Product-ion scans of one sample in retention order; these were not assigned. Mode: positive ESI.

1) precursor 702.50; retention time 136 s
m_z: 701.4930, int: 100
m_z: 702.4960, int: 80

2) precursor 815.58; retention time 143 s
m_z: 64.3058, int: 6
m_z: 815.5812, int: 100

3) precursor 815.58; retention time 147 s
m_z: 59.0598, int: 1
m_z: 77.9552, int: 1
m_z: 140.1141, int: 1
m_z: 162.8789, int: 1
m_z: 181.1416, int: 1
m_z: 643.6201, int: 1
m_z: 815.5797, int: 100

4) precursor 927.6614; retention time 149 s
m_z: 64.6732, int: 2
m_z: 927.6620, int: 100

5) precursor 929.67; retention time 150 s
m_z: 928.6647, int: 100
m_z: 929.6670, int: 64

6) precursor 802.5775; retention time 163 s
m_z: 89.8728, int: 1
m_z: 114.0730, int: 1
m_z: 150.1259, int: 1
m_z: 313.6825, int: 1
m_z: 407.7940, int: 2
m_z: 696.0624, int: 1
m_z: 802.5762, int: 100

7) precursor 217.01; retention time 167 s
m_z: 61.0113, int: 15
m_z: 139.0002, int: 8
m_z: 157.0108, int: 100
m_z: 161.0960, int: 5

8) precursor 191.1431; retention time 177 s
m_z: 71.0497, int: 30
m_z: 107.0857, int: 65
m_z: 109.1014, int: 69
m_z: 121.1013, int: 52
m_z: 131.0855, int: 37
m_z: 133.1012, int: 33
m_z: 135.0804, int: 31
m_z: 147.1167, int: 22
m_z: 173.1323, int: 49
m_z: 191.1428, int: 100

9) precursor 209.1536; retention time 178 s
m_z: 107.0858, int: 19
m_z: 109.0650, int: 100
m_z: 109.1013, int: 17
m_z: 135.0804, int: 26
m_z: 151.1116, int: 66
m_z: 185.9273, int: 23
m_z: 186.9270, int: 31
m_z: 191.1428, int: 56
m_z: 203.9382, int: 42
m_z: 209.1533, int: 24

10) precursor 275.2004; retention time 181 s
m_z: 81.0702, int: 31
m_z: 91.0546, int: 41
m_z: 95.0859, int: 30
m_z: 105.0701, int: 74
m_z: 107.0855, int: 34
m_z: 119.0856, int: 62
m_z: 133.1011, int: 76
m_z: 147.1167, int: 67
m_z: 159.1167, int: 29
m_z: 275.2004, int: 100

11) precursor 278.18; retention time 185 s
m_z: 61.0112, int: 6
m_z: 149.0232, int: 32
m_z: 278.1804, int: 100

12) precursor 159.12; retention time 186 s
m_z: 55.9351, int: 76
m_z: 90.9480, int: 19
m_z: 106.9922, int: 15
m_z: 117.9596, int: 17
m_z: 125.0026, int: 16
m_z: 128.9508, int: 100
m_z: 135.9453, int: 50
m_z: 146.9612, int: 30
m_z: 153.9558, int: 16
m_z: 159.1167, int: 49

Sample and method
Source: Euphorbiaceae
Instrument: Q-Exactive Plus
Preparation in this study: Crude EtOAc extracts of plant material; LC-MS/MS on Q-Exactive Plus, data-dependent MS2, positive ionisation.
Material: plant crude extract
Extract: ethyl acetate
Method: Q-Exactive Plus, ddMS2, positive mode
Setting: New Caledonia
Data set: New Caledonian Euphorbiaceae part2
